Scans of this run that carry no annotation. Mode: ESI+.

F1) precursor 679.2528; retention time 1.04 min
{"peakList": [[232.070, 2.6], [299.149, 3.1], [337.106, 55.7], [338.107, 14.6], [344.164, 4.0], [365.064, 17.6], [365.139, 100.0], [365.231, 2.7], [366.051, 2.7], [366.134, 28.6], [367.148, 4.9], [382.072, 2.8], [523.058, 3.2], [531.985, 2.6]]}

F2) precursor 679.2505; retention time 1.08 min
{"peakList": [[331.059, 2.7], [337.030, 3.9], [337.102, 45.6], [337.196, 2.3], [338.105, 6.2], [339.111, 3.8], [340.104, 1.9], [354.102, 2.9], [365.058, 13.2], [365.134, 100.0], [366.005, 2.5], [366.136, 21.3], [367.150, 2.6], [492.121, 2.4]]}

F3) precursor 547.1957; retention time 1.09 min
{"peakList": [[203.978, 5.7], [205.099, 6.1], [233.078, 14.9], [234.065, 8.9], [275.110, 4.6], [327.025, 4.4], [335.178, 5.4], [337.104, 100.0], [338.049, 5.2], [338.111, 24.8], [339.109, 7.6], [347.006, 4.5], [416.129, 5.1], [543.466, 6.0]]}

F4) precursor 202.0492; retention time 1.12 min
{"peakList": [[99.071, 3.7], [130.095, 11.4], [141.090, 16.4], [144.091, 31.1], [159.148, 16.4], [167.111, 12.7], [174.057, 18.7], [183.068, 19.7], [184.083, 24.1], [185.090, 22.1], [202.047, 100.0]]}

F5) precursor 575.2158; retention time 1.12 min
{"peakList": [[219.030, 14.1], [221.014, 15.4], [261.093, 26.3], [261.116, 52.6], [262.122, 31.9], [275.172, 15.7], [336.986, 26.6], [337.046, 24.5], [337.097, 95.0], [338.111, 54.8], [365.103, 19.4], [365.137, 100.0], [366.139, 32.7], [505.104, 15.4]]}

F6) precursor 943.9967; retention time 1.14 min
{"peakList": [[173.044, 100.0], [337.104, 80.3], [433.031, 89.3], [458.081, 62.5], [479.835, 94.6], [490.988, 58.9], [565.944, 57.1], [615.142, 67.8], [616.920, 64.3], [655.969, 67.8], [657.083, 60.7], [672.775, 71.4], [736.999, 85.7], [784.964, 60.7]]}

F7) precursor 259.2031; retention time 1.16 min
{"peakList": [[99.076, 27.6], [105.069, 22.2], [112.120, 18.6], [116.072, 19.9], [119.096, 25.3], [165.035, 21.7], [170.040, 21.7], [182.038, 33.0], [182.153, 18.6], [183.162, 19.5], [192.064, 22.6], [242.178, 20.8], [255.243, 27.6], [259.202, 100.0]]}

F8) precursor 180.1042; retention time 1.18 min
{"peakList": [[99.044, 28.5], [105.035, 15.6], [105.075, 23.4], [129.108, 12.1], [134.100, 19.1], [164.054, 27.0], [165.093, 29.7], [170.969, 17.2], [180.103, 100.0]]}

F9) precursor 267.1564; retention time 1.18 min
{"peakList": [[75.066, 100.0], [85.105, 82.3], [151.082, 55.9], [155.100, 69.1], [164.041, 51.5], [170.088, 54.4], [207.106, 61.8], [221.142, 83.8], [231.079, 57.4], [237.149, 70.6], [245.050, 97.0], [248.083, 72.1], [265.088, 52.9], [265.157, 60.3]]}

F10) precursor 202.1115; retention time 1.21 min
{"peakList": [[88.033, 29.6], [96.087, 40.7], [125.102, 38.9], [144.105, 58.0], [167.074, 25.9], [183.093, 20.4], [185.083, 100.0], [187.093, 39.5]]}

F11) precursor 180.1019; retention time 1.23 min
{"peakList": [[97.986, 11.2], [105.046, 22.5], [105.072, 100.0], [107.090, 14.6], [125.099, 18.3], [134.032, 29.6], [141.056, 17.9], [163.067, 19.2], [163.116, 17.1], [164.098, 21.7], [180.105, 75.8]]}

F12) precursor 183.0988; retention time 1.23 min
{"peakList": [[131.976, 7.7], [135.127, 7.3], [139.081, 6.0], [141.951, 9.2], [159.972, 15.2], [167.074, 10.5], [169.058, 8.4], [183.102, 100.0]]}

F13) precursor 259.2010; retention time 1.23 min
{"peakList": [[100.076, 65.6], [110.069, 42.9], [128.071, 100.0], [225.089, 38.6], [235.038, 33.6], [237.090, 47.0], [239.148, 49.6], [240.175, 70.6], [242.175, 68.1], [244.150, 42.9]]}

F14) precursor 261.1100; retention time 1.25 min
{"peakList": [[143.079, 5.6], [144.112, 6.1], [195.017, 7.1], [205.010, 15.4], [214.137, 5.1], [225.153, 5.3], [226.061, 9.4], [232.991, 2.9], [243.171, 4.8], [243.209, 5.8], [259.194, 9.4], [261.106, 100.0]]}

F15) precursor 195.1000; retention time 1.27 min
{"peakList": [[105.032, 100.0], [105.069, 89.5], [107.093, 84.2], [154.103, 73.7]]}

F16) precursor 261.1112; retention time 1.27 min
{"peakList": [[102.088, 8.1], [129.025, 3.6], [143.109, 4.7], [144.081, 5.6], [151.117, 6.5], [216.081, 1.9], [227.167, 4.7], [235.101, 4.8], [242.160, 4.9], [246.132, 1.9], [247.034, 3.8], [261.112, 100.0]]}

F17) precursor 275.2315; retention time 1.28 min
{"peakList": [[86.098, 15.7], [105.036, 13.8], [142.946, 13.3], [166.987, 8.7], [173.136, 9.2], [196.200, 14.1], [198.182, 13.0], [242.185, 13.5], [257.140, 10.0], [257.218, 8.9], [267.035, 17.3], [267.133, 15.7], [273.221, 10.8], [275.234, 100.0]]}

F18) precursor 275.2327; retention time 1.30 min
{"peakList": [[86.086, 90.3], [155.080, 100.0], [157.059, 57.0], [157.102, 80.6], [165.987, 66.7], [179.107, 69.5], [197.016, 80.6], [216.227, 47.2], [233.068, 54.2], [258.171, 70.9], [259.193, 68.1], [261.125, 37.5], [273.221, 57.0]]}

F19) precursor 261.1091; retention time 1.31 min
{"peakList": [[100.116, 44.1], [128.047, 59.6], [128.068, 61.0], [163.994, 40.4], [174.124, 50.0], [181.086, 46.3], [203.080, 53.7], [211.012, 40.4], [225.163, 47.8], [242.160, 100.0], [243.041, 44.9], [245.116, 41.9], [255.067, 40.4], [259.196, 66.2]]}

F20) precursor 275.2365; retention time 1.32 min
{"peakList": [[86.093, 13.0], [103.112, 8.7], [105.032, 8.5], [173.156, 17.1], [175.074, 11.7], [179.152, 9.2], [195.004, 7.6], [198.191, 12.4], [207.182, 8.7], [250.966, 11.0], [258.175, 8.5], [264.050, 7.1], [265.151, 11.4], [275.235, 100.0]]}

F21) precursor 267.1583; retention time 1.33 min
{"peakList": [[113.100, 30.8], [123.121, 21.3], [191.118, 18.5], [194.083, 20.8], [223.175, 18.5], [227.022, 27.5], [245.051, 64.9], [247.098, 22.8], [249.084, 22.8], [249.131, 48.8], [249.154, 21.8], [251.066, 28.4], [265.127, 17.1], [267.160, 100.0]]}

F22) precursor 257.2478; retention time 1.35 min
{"peakList": [[101.063, 39.3], [106.036, 32.6], [128.072, 32.6], [163.073, 100.0], [164.083, 40.7], [178.135, 31.9], [186.003, 31.9], [235.992, 29.6], [239.128, 83.0], [239.143, 65.9], [240.142, 57.0], [242.181, 54.8], [251.107, 28.1], [257.245, 80.8]]}

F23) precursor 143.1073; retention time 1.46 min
{"peakList": [[97.096, 10.5], [98.096, 11.2], [107.029, 7.5], [107.083, 10.7], [121.106, 9.0], [122.027, 13.0], [125.094, 68.6], [126.092, 16.4], [131.978, 9.2], [143.105, 100.0]]}

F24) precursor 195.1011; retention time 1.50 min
{"peakList": [[151.117, 82.6], [179.125, 49.2], [189.047, 100.0]]}

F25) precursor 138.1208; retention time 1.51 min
{"peakList": [[86.100, 100.0], [93.072, 23.5], [95.076, 36.4], [96.065, 19.4], [103.127, 25.8], [126.021, 39.2]]}

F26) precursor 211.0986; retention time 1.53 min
{"peakList": [[101.057, 24.2], [105.026, 39.0], [139.106, 15.7], [149.057, 100.0], [149.108, 11.2], [149.926, 5.4], [150.066, 64.6], [153.079, 24.2], [155.107, 19.3], [165.123, 19.7], [171.915, 15.2], [193.115, 16.1]]}

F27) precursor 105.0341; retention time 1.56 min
{"peakList": [[105.033, 100.0], [105.069, 34.9], [105.142, 5.0]]}

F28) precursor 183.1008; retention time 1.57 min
{"peakList": [[113.953, 9.1], [165.053, 7.2], [179.929, 2.9], [183.100, 100.0]]}

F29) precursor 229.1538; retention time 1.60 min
{"peakList": [[99.034, 14.4], [105.025, 28.8], [116.071, 100.0], [117.055, 18.3], [126.097, 21.4], [149.063, 15.7], [163.950, 29.3], [166.126, 10.0], [171.122, 17.9], [175.156, 15.7], [205.041, 29.7], [211.097, 31.5]]}

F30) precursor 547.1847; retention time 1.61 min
{"peakList": [[180.065, 5.7], [229.149, 5.4], [231.172, 6.1], [233.077, 20.8], [234.081, 5.6], [279.224, 5.8], [309.024, 6.9], [337.080, 55.1], [337.105, 100.0], [338.066, 6.2], [338.108, 32.1], [371.156, 7.2], [387.988, 5.3], [485.064, 6.5]]}

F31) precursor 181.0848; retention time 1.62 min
{"peakList": [[93.058, 4.3], [113.046, 6.4], [122.052, 4.7], [147.066, 2.0], [159.981, 6.5], [177.970, 6.2], [178.009, 1.3], [181.084, 100.0]]}

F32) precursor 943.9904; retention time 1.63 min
{"peakList": [[233.072, 16.9], [257.148, 11.8], [279.938, 10.8], [287.087, 10.1], [287.217, 11.8], [333.131, 8.1], [369.244, 8.3], [505.952, 15.1], [522.040, 7.6], [594.764, 12.3], [599.108, 14.9], [700.063, 9.6], [790.026, 10.6], [944.004, 100.0]]}

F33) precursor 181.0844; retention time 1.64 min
{"peakList": [[115.115, 8.5], [119.022, 7.7], [137.099, 7.7], [141.960, 7.2], [147.092, 5.0], [159.959, 4.4], [164.982, 2.1], [165.092, 8.1], [166.163, 5.5], [181.083, 100.0]]}

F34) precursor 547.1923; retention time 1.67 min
{"peakList": [[150.020, 6.2], [184.079, 6.4], [202.129, 7.8], [233.069, 26.8], [234.082, 11.5], [249.037, 6.3], [316.129, 7.6], [337.023, 7.4], [337.109, 100.0], [338.108, 32.3], [339.123, 6.4], [365.125, 9.6], [371.080, 6.6], [407.027, 7.7]]}

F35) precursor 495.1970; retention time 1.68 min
{"peakList": [[227.169, 3.1], [249.071, 3.2], [267.159, 3.6], [320.257, 3.4], [336.123, 4.3], [336.998, 3.8], [337.047, 10.6], [337.103, 100.0], [338.009, 3.7], [338.040, 4.1], [338.100, 12.2], [339.117, 3.2], [371.054, 3.5], [400.831, 3.1]]}

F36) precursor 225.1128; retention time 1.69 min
{"peakList": [[76.036, 22.1], [87.102, 20.3], [107.022, 12.7], [107.053, 20.7], [109.067, 13.8], [119.086, 17.0], [135.088, 23.9], [142.085, 17.0], [163.132, 19.2], [170.160, 14.9], [178.087, 19.2], [184.987, 25.0], [203.003, 18.8], [225.112, 100.0]]}

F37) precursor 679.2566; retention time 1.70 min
{"peakList": [[337.014, 5.5], [337.103, 78.2], [338.031, 4.0], [338.060, 3.4], [338.102, 17.4], [339.121, 5.4], [340.065, 4.3], [365.051, 7.0], [365.139, 100.0], [366.045, 5.3], [366.090, 7.7], [366.135, 16.6], [413.220, 3.9], [597.496, 4.0]]}

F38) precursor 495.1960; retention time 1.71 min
{"peakList": [[161.096, 8.1], [170.065, 8.3], [241.059, 7.2], [241.138, 6.6], [281.102, 6.6], [282.131, 7.3], [321.037, 7.7], [337.028, 13.8], [337.052, 8.5], [337.109, 100.0], [337.951, 7.0], [338.101, 23.3], [340.104, 7.6], [420.221, 7.7]]}

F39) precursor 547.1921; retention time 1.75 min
{"peakList": [[149.055, 7.9], [162.051, 7.2], [163.069, 6.9], [232.066, 6.2], [233.080, 48.7], [327.027, 6.8], [337.102, 100.0], [338.078, 13.3], [338.108, 24.5], [339.118, 7.4], [365.131, 7.6], [367.162, 7.5], [375.190, 7.5], [512.951, 6.4]]}

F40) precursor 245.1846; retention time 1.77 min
{"peakList": [[84.081, 16.4], [160.949, 16.4], [169.076, 17.4], [175.113, 18.1], [187.029, 16.1], [191.058, 16.8], [196.093, 16.8], [202.138, 14.8], [210.175, 15.8], [212.150, 21.1], [216.056, 16.1], [221.045, 17.8], [228.160, 14.1], [245.187, 100.0]]}

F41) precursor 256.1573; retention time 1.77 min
{"peakList": [[103.078, 29.6], [133.087, 46.3], [146.042, 17.9], [161.127, 17.1], [163.082, 58.3], [181.133, 19.1], [185.014, 18.7], [199.144, 20.6], [205.043, 26.5], [219.099, 16.7], [219.216, 33.1], [221.151, 22.2], [239.153, 100.0], [241.074, 17.9]]}

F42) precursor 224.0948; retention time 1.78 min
{"peakList": [[76.026, 12.4], [91.058, 12.6], [105.077, 15.5], [107.050, 56.1], [109.096, 10.7], [149.060, 16.0], [149.094, 9.9], [159.972, 11.7], [161.041, 11.9], [167.077, 13.4], [194.009, 15.8], [205.129, 9.2], [207.130, 12.1], [224.093, 100.0]]}

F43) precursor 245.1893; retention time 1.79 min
{"peakList": [[183.019, 10.1], [186.098, 7.0], [189.082, 12.8], [195.023, 17.1], [199.067, 8.6], [203.041, 7.0], [209.124, 13.4], [210.144, 8.2], [211.112, 13.2], [211.164, 10.1], [218.075, 13.0], [228.157, 13.2], [229.169, 12.5], [245.185, 100.0]]}

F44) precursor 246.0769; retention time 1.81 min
{"peakList": [[93.065, 16.6], [112.117, 11.5], [137.060, 11.2], [153.043, 11.7], [188.059, 10.9], [203.034, 14.0], [209.156, 11.7], [227.159, 24.3], [228.062, 19.2], [228.163, 33.2], [229.062, 12.0], [235.095, 13.7], [238.057, 11.2], [246.074, 100.0]]}

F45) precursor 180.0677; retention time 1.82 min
{"peakList": [[105.035, 100.0], [130.831, 10.2], [162.049, 36.5], [162.092, 20.4], [163.076, 23.1], [163.135, 23.1]]}

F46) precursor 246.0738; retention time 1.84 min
{"peakList": [[115.044, 55.1], [121.034, 73.0], [123.119, 67.4], [128.102, 74.2], [145.136, 78.7], [146.060, 80.9], [163.090, 68.5], [167.079, 62.9], [183.155, 58.4], [188.071, 100.0], [201.117, 83.2], [211.136, 58.4], [227.179, 67.4], [228.173, 57.3]]}

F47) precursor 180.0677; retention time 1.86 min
{"peakList": [[97.068, 9.1], [103.120, 9.5], [105.015, 16.5], [105.034, 100.0], [107.047, 5.3], [117.063, 11.6], [119.081, 13.7], [126.971, 10.2], [130.051, 9.5], [180.064, 12.6]]}

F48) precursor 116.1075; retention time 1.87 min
{"peakList": [[115.078, 13.9], [116.069, 12.4], [116.106, 100.0]]}

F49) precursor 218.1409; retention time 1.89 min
{"peakList": [[99.044, 13.0], [105.032, 20.8], [137.078, 8.9], [158.155, 13.8], [167.103, 9.6], [173.128, 9.2], [181.090, 9.6], [183.101, 100.0], [184.103, 12.9], [185.079, 9.2], [200.095, 15.0], [200.134, 12.4], [201.109, 16.8], [205.840, 9.2]]}

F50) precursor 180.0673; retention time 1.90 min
{"peakList": [[84.067, 7.7], [86.100, 3.6], [105.000, 15.8], [105.034, 100.0], [105.895, 1.2], [107.076, 5.6], [125.093, 5.2], [141.055, 6.1], [161.097, 4.0], [162.124, 4.9], [163.027, 6.9], [164.011, 6.1]]}

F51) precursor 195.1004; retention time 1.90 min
{"peakList": [[99.082, 100.0], [105.068, 69.7], [129.132, 51.3], [144.103, 68.4], [167.005, 85.5], [173.019, 15.8], [174.007, 23.7], [177.143, 52.6], [193.057, 88.2]]}

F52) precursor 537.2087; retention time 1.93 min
{"peakList": [[202.048, 2.5], [223.095, 3.9], [223.113, 3.5], [225.106, 11.4], [313.992, 2.5], [337.023, 7.3], [337.103, 100.0], [337.212, 3.1], [337.992, 2.7], [338.104, 11.9], [339.101, 3.7], [365.121, 4.4], [365.157, 3.6], [535.157, 2.7]]}

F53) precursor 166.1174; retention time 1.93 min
{"peakList": [[91.058, 64.6], [98.065, 77.2], [107.040, 70.9], [107.055, 70.9], [120.080, 100.0], [121.105, 54.4], [121.123, 84.8], [123.086, 78.5], [123.110, 82.3], [143.998, 64.6], [155.101, 63.3], [162.014, 53.2]]}

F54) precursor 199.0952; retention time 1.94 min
{"peakList": [[105.034, 8.0], [127.068, 5.3], [139.084, 4.7], [165.094, 4.9], [166.065, 6.0], [168.117, 5.8], [181.024, 8.2], [181.083, 12.9], [182.094, 2.8], [183.103, 10.1], [184.129, 5.8], [199.092, 100.0]]}

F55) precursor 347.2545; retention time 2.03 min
{"peakList": [[84.078, 9.4], [99.095, 10.1], [103.122, 11.4], [142.078, 9.9], [171.064, 8.6], [185.041, 9.1], [187.167, 9.8], [239.099, 9.7], [247.091, 10.1], [270.201, 10.9], [287.229, 12.7], [345.188, 8.9], [345.238, 58.0], [347.255, 100.0]]}

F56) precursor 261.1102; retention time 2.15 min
{"peakList": [[99.081, 7.5], [100.035, 6.2], [116.066, 10.9], [119.081, 7.7], [120.082, 10.9], [130.034, 7.0], [146.045, 18.1], [156.102, 6.5], [161.103, 6.3], [203.083, 8.9], [208.104, 8.0], [227.130, 9.0], [244.186, 7.5], [261.110, 100.0]]}

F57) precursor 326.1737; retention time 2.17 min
{"peakList": [[157.094, 60.7], [180.070, 100.0], [185.065, 54.2], [185.145, 96.8], [195.068, 56.4], [195.105, 68.1], [208.152, 55.3], [239.197, 55.3], [241.209, 57.5], [250.193, 68.1], [277.182, 59.6], [288.161, 59.6], [289.208, 70.2], [326.173, 93.6]]}

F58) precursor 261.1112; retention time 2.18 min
{"peakList": [[116.074, 7.2], [132.108, 6.8], [142.119, 6.1], [146.090, 5.4], [183.066, 5.3], [191.112, 5.0], [195.101, 9.2], [218.046, 5.6], [242.049, 6.1], [242.154, 7.1], [242.181, 9.1], [243.056, 8.0], [245.129, 7.8], [261.115, 100.0]]}

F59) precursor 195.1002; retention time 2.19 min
{"peakList": [[76.035, 66.5], [86.100, 35.9], [92.054, 35.9], [101.111, 28.2], [105.041, 47.7], [130.082, 43.5], [167.064, 54.1], [176.070, 100.0], [177.112, 30.6], [179.078, 24.1]]}

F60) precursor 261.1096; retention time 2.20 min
{"peakList": [[119.079, 9.1], [120.060, 11.5], [132.091, 8.0], [181.131, 8.0], [182.128, 10.2], [184.134, 50.5], [197.109, 9.7], [202.144, 20.8], [203.067, 8.8], [214.134, 14.3], [226.114, 11.7], [226.157, 8.1], [259.206, 13.8], [261.110, 100.0]]}

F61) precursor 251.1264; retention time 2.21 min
{"peakList": [[84.082, 2.5], [97.062, 1.7], [141.035, 4.0], [163.083, 3.0], [175.040, 2.2], [191.129, 2.4], [196.067, 2.4], [206.144, 3.9], [208.110, 3.1], [209.093, 3.4], [215.103, 3.3], [219.892, 2.4], [239.988, 2.9], [251.124, 100.0]]}

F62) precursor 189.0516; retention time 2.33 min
{"peakList": [[84.959, 5.7], [85.030, 13.1], [125.122, 3.3], [129.117, 7.4], [153.078, 9.2], [158.121, 10.2], [170.117, 27.7], [170.151, 43.4], [171.093, 15.9], [173.074, 6.5], [173.125, 7.2], [189.050, 100.0]]}

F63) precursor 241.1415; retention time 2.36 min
{"peakList": [[85.066, 6.6], [105.031, 5.7], [116.079, 7.8], [132.107, 9.1], [158.988, 5.7], [164.089, 6.3], [164.109, 6.8], [181.116, 8.8], [195.105, 7.7], [206.157, 12.5], [223.181, 13.6], [224.140, 6.0], [224.186, 15.1], [241.142, 100.0]]}

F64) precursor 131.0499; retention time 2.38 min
{"peakList": [[103.056, 35.8], [104.063, 20.8], [105.040, 18.9], [131.051, 100.0]]}

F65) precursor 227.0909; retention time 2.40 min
{"peakList": [[109.083, 7.2], [149.062, 13.4], [155.066, 10.7], [157.093, 7.1], [165.124, 6.9], [179.070, 6.5], [181.055, 14.8], [187.093, 6.6], [192.092, 8.5], [209.201, 6.6], [210.149, 7.8], [211.104, 6.1], [223.088, 8.4], [227.088, 100.0]]}

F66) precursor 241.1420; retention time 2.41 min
{"peakList": [[97.062, 29.5], [99.010, 23.8], [99.046, 41.3], [133.070, 27.4], [143.113, 42.0], [144.973, 26.0], [165.086, 30.2], [167.077, 26.0], [171.065, 23.8], [180.139, 26.7], [207.135, 43.8], [223.130, 44.8], [225.069, 29.2], [241.140, 100.0]]}

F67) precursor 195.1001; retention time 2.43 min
{"peakList": [[95.048, 7.9], [104.968, 10.3], [105.034, 100.0], [121.070, 17.9], [125.090, 11.6], [133.102, 10.6], [138.086, 10.1], [148.067, 10.6], [151.096, 10.0], [159.105, 7.9], [165.045, 9.8], [176.076, 18.0], [176.133, 7.6], [195.099, 94.9]]}

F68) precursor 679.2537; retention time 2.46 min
{"peakList": [[224.191, 3.7], [332.195, 3.6], [337.105, 62.1], [338.116, 8.8], [339.122, 5.5], [365.083, 12.3], [365.134, 100.0], [366.140, 25.1], [367.142, 8.7], [378.128, 4.2], [500.147, 3.2], [501.164, 3.7], [531.154, 3.7], [677.200, 3.7]]}

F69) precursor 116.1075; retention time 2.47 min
{"peakList": [[88.079, 2.2], [116.109, 100.0]]}

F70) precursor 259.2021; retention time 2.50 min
{"peakList": [[96.035, 5.5], [100.045, 6.4], [121.100, 7.0], [139.046, 5.9], [144.100, 9.7], [169.035, 8.3], [195.094, 5.8], [213.192, 14.2], [214.166, 6.6], [223.128, 9.2], [223.181, 5.7], [242.175, 7.4], [243.138, 6.1], [259.202, 100.0]]}

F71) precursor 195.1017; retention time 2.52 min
{"peakList": [[84.085, 43.0], [90.056, 70.1], [99.020, 50.5], [105.069, 100.0], [114.089, 57.0], [120.076, 52.3], [121.051, 40.2], [135.050, 63.5], [136.112, 58.9], [137.090, 37.4], [166.086, 59.8], [176.077, 61.7], [176.104, 76.6], [179.100, 72.0]]}

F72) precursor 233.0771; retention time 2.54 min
{"peakList": [[86.097, 4.0], [95.085, 6.2], [99.045, 3.9], [99.070, 3.5], [105.032, 3.7], [129.100, 3.3], [154.161, 3.7], [157.019, 4.0], [160.042, 3.7], [178.055, 4.8], [196.131, 3.3], [198.112, 3.6], [199.093, 3.3], [233.078, 100.0]]}

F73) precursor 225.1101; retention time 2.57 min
{"peakList": [[95.056, 10.8], [121.107, 13.6], [151.035, 10.3], [156.073, 9.7], [168.148, 10.1], [172.979, 12.5], [179.075, 11.2], [179.133, 10.8], [194.088, 13.3], [204.104, 10.3], [207.148, 17.4], [208.077, 17.8], [208.145, 10.8], [225.107, 100.0]]}

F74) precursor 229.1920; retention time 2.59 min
{"peakList": [[99.039, 12.3], [107.085, 25.8], [125.095, 14.5], [144.097, 12.8], [149.060, 58.3], [149.092, 12.1], [165.087, 17.0], [182.063, 13.9], [184.173, 20.3], [205.085, 13.0], [211.096, 22.2], [212.158, 45.6], [213.107, 16.5], [229.195, 100.0]]}

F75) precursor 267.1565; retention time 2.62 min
{"peakList": [[149.101, 7.7], [151.071, 5.8], [154.120, 6.7], [213.098, 6.0], [221.154, 6.0], [226.112, 6.2], [231.118, 27.8], [248.163, 18.6], [249.068, 10.9], [249.105, 11.2], [249.153, 15.4], [250.156, 5.6], [251.122, 5.7], [267.156, 100.0]]}

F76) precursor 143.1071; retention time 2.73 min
{"peakList": [[85.059, 18.7], [97.087, 29.8], [97.104, 32.1], [101.098, 20.6], [107.064, 17.2], [107.082, 28.6], [125.099, 100.0], [126.084, 19.5], [126.108, 46.9], [131.122, 20.6]]}

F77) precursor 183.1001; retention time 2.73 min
{"peakList": [[97.966, 13.8], [100.079, 16.9], [119.079, 13.2], [141.966, 14.3], [154.156, 19.6], [156.141, 11.6], [158.892, 13.2], [159.965, 25.7], [165.081, 19.6], [166.079, 13.0], [167.045, 12.2], [174.147, 19.3], [177.964, 15.1], [183.098, 100.0]]}

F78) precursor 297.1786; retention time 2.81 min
{"peakList": [[119.090, 9.6], [174.148, 9.5], [197.167, 9.8], [251.203, 10.3], [254.059, 14.3], [257.246, 9.6], [261.123, 9.8], [261.147, 20.6], [262.134, 11.3], [279.136, 10.9], [279.175, 11.4], [280.195, 11.3], [295.151, 22.8], [297.177, 100.0]]}

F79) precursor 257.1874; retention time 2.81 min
{"peakList": [[109.067, 48.2], [112.060, 44.7], [125.093, 74.4], [141.085, 39.9], [142.091, 39.3], [163.064, 43.4], [181.123, 38.7], [188.123, 42.9], [194.053, 54.2], [224.163, 44.7], [240.124, 88.1], [240.158, 100.0], [241.161, 58.3], [242.157, 45.8]]}

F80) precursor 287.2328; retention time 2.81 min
{"peakList": [[84.082, 19.0], [141.093, 55.9], [165.113, 16.2], [174.154, 19.9], [181.051, 20.3], [194.154, 17.0], [228.200, 20.3], [235.128, 24.7], [240.197, 22.5], [253.144, 22.7], [268.197, 16.8], [269.143, 30.6], [270.141, 28.2], [287.234, 100.0]]}

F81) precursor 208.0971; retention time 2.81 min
{"peakList": [[105.067, 58.3], [125.098, 28.6], [127.077, 22.6], [135.076, 24.8], [149.065, 25.9], [149.100, 34.6], [153.056, 23.3], [184.181, 30.8], [187.081, 23.7], [187.136, 21.8], [189.093, 22.9], [191.152, 21.4], [197.013, 21.4], [208.100, 100.0]]}

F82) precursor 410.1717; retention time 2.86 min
{"peakList": [[169.060, 5.6], [171.093, 4.3], [209.079, 5.3], [216.102, 5.0], [227.083, 24.7], [245.040, 4.0], [245.092, 100.0], [246.094, 18.2], [251.093, 5.1], [251.117, 4.5], [316.693, 3.9], [391.205, 5.7], [408.172, 4.5], [410.166, 22.3]]}

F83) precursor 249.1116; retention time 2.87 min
{"peakList": [[88.009, 3.2], [97.084, 3.4], [127.083, 3.6], [157.063, 6.8], [161.090, 3.1], [170.075, 5.6], [173.096, 3.5], [187.076, 5.7], [197.017, 4.9], [203.083, 3.3], [204.078, 4.6], [224.124, 4.0], [233.074, 3.5], [249.109, 100.0]]}

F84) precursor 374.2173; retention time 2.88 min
{"peakList": [[132.026, 27.9], [149.049, 14.2], [150.074, 14.6], [157.061, 16.7], [188.090, 62.1], [219.142, 13.3], [246.168, 13.8], [286.167, 17.3], [328.207, 18.1], [337.206, 21.2], [341.156, 13.7], [356.250, 13.8], [372.213, 16.0], [374.216, 100.0]]}

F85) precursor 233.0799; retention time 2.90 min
{"peakList": [[75.024, 4.8], [86.097, 5.0], [105.037, 4.4], [118.091, 7.9], [137.097, 4.7], [160.080, 3.5], [182.155, 4.5], [199.084, 3.6], [206.097, 3.6], [215.178, 4.8], [216.174, 4.8], [223.174, 8.5], [229.043, 4.1], [233.077, 100.0]]}

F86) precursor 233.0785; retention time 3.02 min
{"peakList": [[89.112, 4.2], [103.124, 4.0], [120.079, 3.9], [156.064, 3.9], [172.167, 3.9], [179.107, 4.2], [183.030, 3.9], [193.084, 4.2], [194.162, 3.9], [197.116, 4.1], [214.174, 4.8], [215.129, 11.2], [229.078, 4.1], [233.081, 100.0]]}

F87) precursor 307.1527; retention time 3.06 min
{"peakList": [[105.033, 6.7], [127.075, 3.2], [164.133, 3.3], [214.016, 3.6], [219.087, 3.5], [270.149, 3.5], [271.165, 4.2], [281.190, 3.9], [288.124, 3.6], [289.186, 3.5], [290.143, 3.4], [305.130, 7.5], [305.231, 3.2], [307.150, 100.0]]}

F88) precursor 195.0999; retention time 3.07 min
{"peakList": [[107.089, 6.8], [125.052, 10.0], [139.123, 7.3], [151.037, 8.6], [159.127, 8.9], [163.055, 8.8], [166.085, 9.7], [168.103, 6.4], [173.150, 9.7], [177.094, 7.3], [177.951, 6.2], [179.102, 7.4], [185.045, 5.7], [195.099, 100.0]]}

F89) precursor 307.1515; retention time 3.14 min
{"peakList": [[121.063, 2.4], [156.066, 2.6], [161.098, 2.4], [185.079, 2.3], [195.084, 2.3], [239.160, 2.1], [263.214, 4.9], [270.153, 2.4], [289.146, 2.4], [291.116, 2.2], [291.184, 2.3], [292.152, 2.7], [305.133, 6.5], [307.150, 100.0]]}

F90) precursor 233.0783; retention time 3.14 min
{"peakList": [[86.099, 6.8], [98.969, 4.9], [105.050, 3.7], [113.096, 3.6], [169.126, 4.1], [178.993, 3.8], [179.154, 3.6], [188.097, 3.7], [190.993, 4.8], [192.076, 3.9], [199.135, 3.5], [214.143, 9.6], [215.121, 6.2], [233.080, 100.0]]}

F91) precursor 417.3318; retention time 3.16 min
{"peakList": [[196.164, 14.6], [205.083, 18.8], [209.111, 17.2], [215.077, 13.9], [215.121, 11.4], [293.184, 14.6], [293.211, 24.8], [294.223, 13.4], [311.210, 19.6], [346.252, 18.8], [399.255, 11.6], [415.222, 11.4], [415.276, 23.4], [417.334, 100.0]]}

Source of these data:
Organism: Homo sapiens
Mass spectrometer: maXis
Preparation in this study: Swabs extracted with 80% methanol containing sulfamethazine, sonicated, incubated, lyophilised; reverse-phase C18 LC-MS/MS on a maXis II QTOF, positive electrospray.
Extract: 80% methanol
Treatment: decomposition of donor body outdoors
Material: skin swab
Method: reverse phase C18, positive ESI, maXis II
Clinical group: deceased
Study: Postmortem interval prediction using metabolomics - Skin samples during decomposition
